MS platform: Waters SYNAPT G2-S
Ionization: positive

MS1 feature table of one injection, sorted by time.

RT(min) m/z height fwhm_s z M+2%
3.48 145.016 3.9e2 29 - -
3.48 130.965 3.3e2 6 - -
3.50 333.112 3.2e3 31 1 -
3.50 211.006 1.2e3 22 - -
3.50 261.071 8.9e2 7 - -
3.50 327.058 8.1e2 31 - -
3.50 239.947 6.8e2 29 - -
3.50 232.968 5.5e2 6 - -
3.50 422.055 4.8e2 13 - -
3.50 135.031 4.7e2 7 - -
3.50 239.003 4.6e2 8 - -
3.50 306.992 3.8e2 12 - -
3.50 216.053 3.7e2 7 - -
3.50 276.997 3.5e2 6 - -
3.51 159.049 1.8e3 189 - -
3.51 278.993 1.3e3 8 - -
3.51 240.023 1.0e3 13 - -
3.51 189.059 1.0e3 25 - -
3.51 199.975 5.8e2 26 - -
3.51 292.986 5.6e2 21 - -
3.51 244.083 5.3e2 5 - -
3.51 374.136 5.0e2 8 - -
3.51 183.010 4.6e2 32 - -
3.51 189.934 4.3e2 11 - -
3.51 144.019 3.7e2 7 - -
3.53 241.023 8.8e2 17 - -
3.53 236.921 8.6e2 8 - -
3.53 151.050 5.4e2 5 - -
3.53 204.976 4.9e2 13 - -
3.55 125.070 3.7e3 9 - -
3.55 215.047 3.6e3 8 - -
3.55 191.043 1.5e3 6 - -
3.55 118.920 1.1e3 105 - -
3.55 379.020 1.0e3 18 - -
3.55 229.980 9.0e2 43 - -
3.55 413.262 7.0e2 82 - -
3.55 198.987 6.7e2 39 - -
3.55 150.988 5.7e2 26 - -
3.55 232.971 5.1e2 11 - -
3.55 141.070 4.6e2 12 - -
